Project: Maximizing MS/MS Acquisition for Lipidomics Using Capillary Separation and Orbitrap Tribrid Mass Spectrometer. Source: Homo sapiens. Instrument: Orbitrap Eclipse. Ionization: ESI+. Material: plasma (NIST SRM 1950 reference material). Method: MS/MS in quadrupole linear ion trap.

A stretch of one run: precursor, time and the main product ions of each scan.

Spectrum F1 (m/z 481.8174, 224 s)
99.123 24
110.998 31
118.850 30
133.069 49
199.059 29
216.964 30
239.122 29
302.955 23
341.109 35
383.995 44
398.187 37
408.688 100
409.030 33
421.115 26
422.805 30
425.189 24
427.724 23
432.337 41
442.943 32
456.824 22
464.975 64
465.298 38

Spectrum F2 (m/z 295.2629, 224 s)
57.016 5
73.042 23
91.031 25
221.135 2
225.030 100
226.998 19
228.981 3

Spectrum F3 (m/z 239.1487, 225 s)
55.030 100
56.985 90
68.972 88
72.976 45
81.100 32
83.107 77
84.946 56
93.062 62
95.032 59
97.073 54
105.048 74
106.993 32
109.026 67
113.089 37
114.008 54
121.161 41
123.144 36
127.094 37
156.982 33
185.188 41
197.147 41
222.981 78

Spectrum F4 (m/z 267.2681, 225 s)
57.028 100
66.914 24
69.023 39
70.970 23
81.008 59
82.978 37
84.927 46
95.084 62
99.013 64
107.090 35
109.043 33
111.012 24
121.103 34
123.068 44
133.131 42
137.172 32
149.055 30
211.073 26
221.076 29
231.077 24
248.934 34
249.256 41

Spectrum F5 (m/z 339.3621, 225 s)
57.003 100
68.940 39
83.102 58
84.987 52
91.121 25
95.009 43
110.981 51
121.105 42
123.040 21
134.972 30
148.903 54
175.138 26
177.047 24
199.013 23
215.039 29
219.039 19
243.210 20
245.310 20
247.183 29
279.045 33
286.208 28
321.377 48

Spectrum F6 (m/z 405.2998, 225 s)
56.968 18
71.036 35
72.996 18
148.960 39
151.089 18
166.993 26
222.081 27
223.094 38
224.075 18
225.079 26
225.797 18
226.106 24
226.898 85
228.019 73
240.129 27
240.888 21
241.208 26
242.078 50
298.083 100
300.122 26
302.001 19
316.033 17

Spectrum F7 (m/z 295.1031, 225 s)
54.956 23
56.929 24
58.896 16
72.924 26
73.975 27
80.958 17
85.053 20
90.987 70
92.111 26
93.052 32
136.989 18
155.189 16
224.029 15
225.089 19
226.035 82
227.031 100
227.907 93
228.249 16
229.058 24
245.078 14
283.807 50
284.176 17

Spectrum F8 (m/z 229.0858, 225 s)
54.975 18
56.911 6
68.985 32
83.078 11
87.961 5
89.016 4
93.020 4
95.034 12
97.015 5
100.107 100
101.122 6
105.023 5
108.033 59
108.957 4
111.129 8
115.009 8
123.004 7
141.094 4
151.029 15
173.088 6
187.144 4
211.034 7

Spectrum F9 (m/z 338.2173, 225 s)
56.922 10
58.949 16
99.026 7
101.023 100
108.978 7
109.939 6
111.026 9
115.116 9
118.930 9
134.982 9
142.142 10
148.955 13
171.113 16
207.258 8
214.809 9
215.120 7
223.048 9
248.984 6
256.206 8
278.315 10
310.041 15
320.072 12

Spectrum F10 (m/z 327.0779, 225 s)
98.967 100
111.072 2
128.929 2
175.014 11
176.995 3
221.101 5
222.044 7
225.962 3
239.161 3
240.045 11

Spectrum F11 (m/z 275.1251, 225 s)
55.086 40
56.897 84
85.118 49
92.891 50
104.850 100
109.061 75
111.096 44
117.004 38
121.131 67
143.140 36
144.925 52
161.011 60
162.937 56
165.033 47
172.950 40
176.964 38
179.113 64
213.113 58
229.193 72
231.209 48
247.242 55
257.235 98

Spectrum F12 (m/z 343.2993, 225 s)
56.942 32
73.037 44
75.004 15
90.974 47
93.037 9
95.078 18
97.048 9
98.950 14
101.084 9
105.122 67
111.056 10
121.016 15
143.020 8
148.994 9
163.042 100
173.098 9
175.206 9
201.970 35
220.000 23
240.151 10
325.166 27
326.792 9

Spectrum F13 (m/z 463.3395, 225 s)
73.081 18
74.025 4
90.945 9
92.086 4
149.010 10
150.066 5
167.028 8
167.976 4
224.178 3
225.065 7
227.174 2
337.102 2
340.796 5
342.035 16
343.892 3
358.089 2
358.934 25
359.274 10
360.021 100
361.766 2
430.113 39
445.887 4

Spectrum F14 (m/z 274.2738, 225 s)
56.992 29
68.988 29
83.013 34
95.127 37
96.903 32
99.026 100
121.942 55
124.998 29
135.921 61
144.953 59
156.980 33
175.220 34
183.088 36
198.198 58
200.231 43
202.246 84
203.951 29
211.172 28
219.919 35
228.136 66
238.999 41
256.254 96

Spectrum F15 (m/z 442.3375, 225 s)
56.950 11
58.921 22
99.063 100
100.053 35
100.963 10
115.150 9
117.109 14
174.982 9
181.117 11
224.239 11
241.980 12
301.205 9
301.754 13
316.081 9
325.082 9
326.137 8
328.120 9
352.078 22
353.062 38
354.369 10
379.883 9
411.196 10

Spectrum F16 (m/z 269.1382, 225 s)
42.948 18
54.950 68
56.944 75
66.909 10
69.058 23
69.992 17
71.041 30
83.076 11
84.093 11
85.099 16
88.005 16
95.079 10
100.075 100
110.094 9
110.988 12
142.918 9
148.099 11
158.087 50
166.893 11
170.109 24
224.253 10
235.153 18

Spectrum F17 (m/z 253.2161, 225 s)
56.929 74
58.970 15
68.977 18
80.987 26
82.961 15
85.004 20
95.064 35
97.016 22
98.964 100
104.995 16
106.998 16
111.148 20
122.954 20
135.164 15
137.107 26
141.021 72
149.065 17
151.088 28
174.973 23
179.180 22
197.049 98
228.880 19

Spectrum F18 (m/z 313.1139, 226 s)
56.934 3
78.948 4
81.035 40
91.023 100
92.064 54
96.988 2
99.050 10
110.876 2
125.100 2
148.966 39
150.016 32
153.054 4
225.129 93
226.106 7

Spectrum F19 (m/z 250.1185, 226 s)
58.981 26
68.940 14
69.955 18
70.997 16
86.994 11
90.994 24
100.975 100
105.040 18
118.959 13
131.069 12
151.932 15
161.147 29
162.090 32
189.036 12
191.244 12
194.069 32
204.079 53
205.957 20
221.865 17
226.825 20
231.979 91
233.080 19

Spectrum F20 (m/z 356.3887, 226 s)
56.923 19
67.096 9
68.941 8
73.046 87
73.980 27
86.008 12
90.974 70
91.974 19
92.913 8
100.069 7
108.045 9
161.010 11
175.129 9
176.161 16
177.043 8
191.203 9
248.998 20
269.767 26
285.065 46
285.956 100
300.232 7
320.791 7

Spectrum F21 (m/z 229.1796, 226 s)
54.966 8
56.971 3
67.016 2
69.030 19
73.008 3
83.114 5
94.987 2
97.016 3
100.056 100
104.908 3
108.111 21
109.118 3
111.024 3
114.089 15
115.079 10
123.150 2
151.021 6
183.092 2
201.092 3

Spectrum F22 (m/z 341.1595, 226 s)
54.972 11
57.058 10
72.976 55
74.958 16
91.031 63
92.036 8
93.082 8
95.019 10
98.997 11
104.988 38
115.006 13
148.926 7
163.058 79
187.127 7
202.151 46
203.136 8
220.034 100
240.202 10
301.106 7
325.246 19
326.814 10
327.135 12

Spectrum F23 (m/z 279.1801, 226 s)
54.953 15
56.967 38
72.997 64
88.980 8
90.926 51
95.060 29
97.056 14
106.964 14
109.017 20
123.094 17
133.044 13
148.983 9
150.909 27
158.999 16
165.124 11
224.892 14
239.149 8
252.934 13
263.004 11
264.962 60
267.018 100
268.802 14

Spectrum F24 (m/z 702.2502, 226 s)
149.036 25
225.965 44
227.173 55
229.010 24
239.185 42
240.947 83
242.020 28
283.114 36
296.952 30
297.315 70
299.083 99
300.833 28
302.996 24
355.010 36
356.809 22
370.394 42
371.121 100
373.706 24
375.048 29
550.242 24
578.037 25
612.279 23

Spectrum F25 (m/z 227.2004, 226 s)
55.008 100
55.951 44
56.927 6
59.925 13
68.892 3
73.104 25
73.923 14
79.019 4
80.999 3
83.036 39
83.952 49
85.016 5
88.109 8
95.133 11
121.090 3
122.999 4
145.918 3
147.192 3
182.215 3
200.003 16
210.065 9
218.087 6

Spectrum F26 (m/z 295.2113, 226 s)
57.056 4
72.976 21
91.036 21
225.031 100
227.053 17
228.927 2

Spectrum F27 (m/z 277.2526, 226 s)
56.896 16
99.036 16
119.087 10
121.068 10
129.049 7
133.063 13
139.001 6
147.012 5
148.961 6
156.968 40
158.901 18
161.182 5
164.912 5
171.195 6
175.013 6
177.057 9
178.979 21
183.053 13
189.019 8
203.102 14
221.220 23
235.100 100

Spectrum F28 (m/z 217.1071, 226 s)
77.038 16
95.015 100
104.992 15
140.895 32
161.095 2

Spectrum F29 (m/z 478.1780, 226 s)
72.974 25
148.958 58
151.051 30
167.119 43
168.965 31
221.068 60
222.119 37
223.084 69
225.081 79
225.930 24
227.017 77
239.188 73
240.102 34
241.010 100
295.112 43
296.038 35
297.152 89
298.749 42
300.048 41
301.035 96
370.211 22
371.148 88

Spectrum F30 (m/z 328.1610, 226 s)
56.902 3
95.131 3
98.968 100
111.015 2
135.131 2
139.109 3
174.943 14
176.987 6
187.094 3
221.121 3
222.117 11
225.071 3
239.073 6
239.823 3
240.231 9
252.880 2
269.015 2

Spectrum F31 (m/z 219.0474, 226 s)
57.044 2
73.010 100
74.963 4
77.019 2
91.023 97
93.090 2
95.052 11
105.028 4
123.008 2
137.071 4
142.990 3
160.894 3
165.027 3
179.039 4
206.881 3

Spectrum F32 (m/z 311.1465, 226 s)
56.971 5
69.055 3
70.984 2
73.010 16
82.971 4
90.998 11
95.090 2
111.034 3
134.944 2
209.160 2
221.130 71
225.050 37
226.972 7
238.142 3
239.031 100
293.136 2

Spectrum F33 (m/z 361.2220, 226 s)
56.967 15
71.093 13
72.992 28
94.964 15
99.097 62
101.116 14
110.994 16
114.935 17
129.041 100
133.087 16
139.068 14
157.014 13
162.920 30
164.072 18
184.837 23
185.230 27
227.090 14
238.088 14
275.078 14
279.138 20
302.796 15
343.087 37

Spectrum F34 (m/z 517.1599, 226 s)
72.969 21
87.022 7
90.955 12
99.042 5
221.090 64
225.057 70
226.815 6
229.150 5
238.095 8
239.021 100
285.950 5
294.949 5
312.884 5
315.043 6
355.001 23
357.948 6
366.337 4
369.008 5
402.736 4
428.476 5
445.330 6
449.426 4

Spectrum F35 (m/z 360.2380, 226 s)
55.002 10
68.936 7
73.878 6
81.042 6
87.987 16
90.947 8
99.056 100
100.028 70
104.952 20
114.984 38
138.933 6
142.114 35
163.027 82
176.988 12
184.941 10
271.075 23
301.215 7
307.343 6
314.732 10
325.339 6
325.985 10
342.095 28

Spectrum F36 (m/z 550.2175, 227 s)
148.942 27
167.888 30
221.144 39
222.116 51
223.095 63
224.952 39
225.999 27
227.027 54
227.911 20
238.983 100
239.803 33
240.138 54
241.090 61
241.875 24
242.185 25
296.022 27
298.159 40
299.108 35
300.998 38
370.161 19
371.088 21
372.119 56

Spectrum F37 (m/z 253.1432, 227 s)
56.936 61
58.979 15
66.996 13
69.075 22
70.880 11
81.013 26
82.981 14
85.010 24
94.989 26
99.003 100
105.058 12
107.083 24
111.018 20
133.030 23
137.084 19
141.108 46
151.041 26
155.109 12
159.026 12
179.067 21
197.159 76
235.027 21

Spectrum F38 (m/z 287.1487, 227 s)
54.909 17
56.896 14
64.962 11
69.008 33
83.019 19
85.011 12
99.082 100
109.060 11
111.149 50
124.982 15
157.001 16
161.034 13
162.029 21
163.022 20
171.146 19
185.043 19
213.168 14
215.134 15
218.016 21
225.001 13
241.101 15
269.091 41

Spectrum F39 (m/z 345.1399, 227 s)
84.928 6
91.105 9
93.001 12
94.902 7
102.087 8
109.070 5
121.078 10
123.066 6
131.081 5
133.074 11
137.072 5
148.961 12
202.206 6
204.029 32
217.250 8
222.057 100
239.125 5
244.985 8
284.119 5
301.019 5
327.008 6
327.372 5

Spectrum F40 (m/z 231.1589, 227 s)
56.902 49
82.962 23
95.003 49
96.951 33
100.079 25
104.994 39
109.031 21
119.111 24
121.033 41
123.121 24
133.060 24
148.916 85
156.026 28
156.995 49
158.941 22
161.022 55
173.189 21
175.034 100
185.204 22
189.037 30
203.083 32
212.993 85

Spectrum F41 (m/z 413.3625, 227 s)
59.024 21
71.054 100
83.073 48
85.113 96
87.037 40
95.100 36
101.005 38
110.885 35
129.134 66
162.928 25
170.789 32
188.925 30
219.017 25
227.978 25
269.100 25
300.887 54
301.237 75
326.263 33
354.019 24
359.258 24
395.346 28
395.718 26

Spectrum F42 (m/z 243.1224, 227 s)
71.048 21
80.976 41
85.077 43
95.128 46
104.924 44
111.087 22
113.113 100
118.985 34
123.124 36
127.088 31
131.018 19
149.118 26
158.969 67
169.085 34
173.076 19
179.153 22
187.172 24
196.952 28
201.142 36
202.250 19
214.826 22
225.099 58

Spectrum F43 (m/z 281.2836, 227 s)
57.007 40
68.981 11
71.019 9
72.982 50
83.104 17
85.065 11
91.107 41
95.093 27
97.041 17
108.996 13
111.054 9
123.104 17
149.899 24
164.965 9
207.109 9
222.987 13
225.117 10
235.134 11
245.228 10
263.053 9
264.962 40
267.090 100

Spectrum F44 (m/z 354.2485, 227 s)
56.946 25
58.965 47
87.084 100
99.025 25
100.058 17
101.023 33
103.037 31
107.009 13
119.053 24
154.983 13
210.267 20
231.015 17
250.000 16
253.195 13
259.063 19
267.223 18
276.342 14
294.228 17
300.057 13
301.362 30
308.907 15
336.083 17

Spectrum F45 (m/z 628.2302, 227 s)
166.985 49
220.955 40
222.084 18
223.108 27
224.756 36
225.093 60
225.988 37
226.976 46
228.033 22
229.052 39
238.980 31
240.066 43
241.044 100
241.983 24
297.125 62
298.977 22
299.951 21
301.121 21
356.893 23
371.070 28
372.983 45
600.281 22

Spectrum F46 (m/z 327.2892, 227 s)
56.978 4
66.988 4
70.982 5
85.057 4
88.904 4
95.072 10
97.022 4
98.929 100
113.056 4
151.948 3
152.978 24
171.095 3
174.949 19
184.977 6
215.039 5
227.976 8
229.077 11
233.069 29
239.166 3
251.030 21
267.157 3
281.223 3

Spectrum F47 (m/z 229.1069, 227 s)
54.947 20
56.914 6
66.974 5
69.035 25
70.997 6
82.938 9
88.019 7
95.045 8
97.043 5
100.050 100
101.025 6
105.103 7
108.049 68
109.005 10
111.002 6
114.116 13
115.071 20
118.950 4
150.990 11
158.996 8
183.015 4
186.978 5

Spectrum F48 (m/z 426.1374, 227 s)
71.020 12
81.017 3
121.094 11
139.101 27
149.098 3
157.075 2
185.137 18
203.092 100

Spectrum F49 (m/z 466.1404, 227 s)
69.953 16
135.126 16
178.993 60
211.095 13
213.093 11
223.098 100
227.023 16
238.017 12
307.275 14
344.941 27
346.689 15
361.174 26
361.916 19
362.825 44
363.234 52
388.336 11
393.071 28
397.997 17
423.252 12
433.209 18
447.332 11
448.418 23

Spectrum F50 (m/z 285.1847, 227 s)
54.930 22
56.900 70
63.038 20
81.046 20
85.084 21
87.976 39
95.042 21
97.097 28
99.122 89
125.124 28
131.011 25
142.055 55
143.075 49
144.009 73
159.939 82
160.971 23
216.047 35
243.910 21
267.139 33
268.968 100
270.704 22
271.084 32

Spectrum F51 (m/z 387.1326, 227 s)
72.948 20
91.066 20
148.973 27
150.945 11
161.970 8
166.988 20
221.076 17
222.097 8
223.164 25
225.081 60
225.987 27
227.041 100
228.826 18
239.032 20
240.063 22
241.048 32
245.937 8
282.994 11
297.171 17
298.906 12
299.257 12
301.006 32

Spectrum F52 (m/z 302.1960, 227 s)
54.996 16
57.040 35
81.022 22
82.996 20
85.109 26
89.046 20
96.917 21
99.088 100
100.030 48
109.129 35
110.915 19
121.090 17
123.040 17
135.121 21
146.909 26
163.010 21
213.960 19
218.140 20
227.133 18
243.302 21
256.914 29
284.917 19

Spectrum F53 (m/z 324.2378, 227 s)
56.964 81
58.975 100
68.942 26
83.074 23
86.936 24
88.002 42
93.029 26
97.014 53
100.989 79
105.899 25
113.152 39
115.020 87
116.952 24
142.145 45
145.187 40
149.030 31
164.117 45
183.002 48
212.893 28
221.007 25
252.044 36
296.185 31

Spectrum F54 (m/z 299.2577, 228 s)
57.002 10
69.086 12
80.986 10
85.066 13
99.116 31
113.012 23
157.842 12
159.100 11
163.068 14
203.145 12
214.040 11
214.945 21
215.795 15
216.120 13
226.903 11
241.949 100
245.096 13
255.187 27
259.161 12
260.011 18
273.073 10
283.182 38

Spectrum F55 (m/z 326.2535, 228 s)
56.984 39
58.918 100
69.022 10
71.029 24
83.114 8
84.023 6
84.921 20
88.119 18
95.057 12
114.152 13
117.082 36
120.999 39
126.083 12
145.154 10
164.954 13
175.189 13
182.981 11
186.991 7
216.038 7
221.873 9
307.751 9
309.098 9

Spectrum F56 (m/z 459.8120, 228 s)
91.008 25
148.994 78
149.858 35
150.199 14
166.981 78
167.969 44
221.210 23
221.840 14
222.170 44
225.008 81
226.082 70
239.124 84
240.097 30
280.973 20
296.162 48
298.965 33
300.077 100
315.060 13
331.773 22
337.367 11
421.489 16
440.152 15

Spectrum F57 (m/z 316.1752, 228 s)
56.940 45
71.004 61
83.117 44
95.000 74
107.105 44
108.951 60
121.044 100
123.044 73
133.157 35
149.058 40
150.842 42
174.944 87
187.129 63
219.219 37
227.025 77
233.148 44
255.096 43
257.293 49
261.162 71
271.100 43
298.912 47
299.285 81

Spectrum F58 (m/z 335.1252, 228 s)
57.061 10
84.985 51
91.007 13
97.080 7
123.036 8
129.085 7
137.103 10
141.016 7
145.139 9
148.987 100
180.962 10
184.123 7
184.844 8
217.245 16
237.053 12
242.767 8
246.942 12
271.259 8
273.073 9
279.040 8
288.893 12
317.196 15

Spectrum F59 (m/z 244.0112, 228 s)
55.046 74
57.895 4
72.943 23
82.977 100
84.866 13
102.945 3
112.007 10
114.096 3
130.012 5
132.058 4
155.113 4
157.991 5
159.880 30
162.072 3
163.147 3
169.955 3
188.079 6
209.159 4
213.893 5
215.956 10
226.109 9
234.011 6

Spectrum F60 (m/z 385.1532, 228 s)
73.037 25
91.037 39
92.999 16
149.020 37
161.981 15
166.994 29
168.991 15
221.138 23
223.077 56
225.067 69
226.025 29
227.077 100
229.018 23
239.079 18
240.198 17
241.083 46
245.873 29
264.042 13
297.083 22
299.189 21
300.021 16
301.184 19

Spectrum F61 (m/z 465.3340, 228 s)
72.897 41
91.037 24
129.112 9
150.065 15
167.071 8
203.127 8
206.816 9
227.049 8
329.252 8
341.939 18
343.092 10
343.861 31
357.147 11
359.174 9
360.004 49
360.967 20
361.948 100
367.213 8
429.220 18
432.068 63
436.799 8
448.329 12

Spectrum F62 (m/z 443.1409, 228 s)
56.988 8
71.035 11
121.136 6
139.082 14
148.965 3
157.123 3
166.984 2
185.076 24
203.148 100
221.074 4
222.011 3
239.020 5
240.045 6
315.213 4
356.048 2

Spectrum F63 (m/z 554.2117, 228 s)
72.971 25
221.107 59
223.087 100
224.108 26
225.105 52
226.977 47
239.034 62
240.048 51
241.185 82
242.885 37
296.835 24
297.211 62
298.932 34
300.845 30
302.063 32
355.008 91
357.099 34
371.123 39
372.065 32
373.156 53
449.129 23
477.741 24
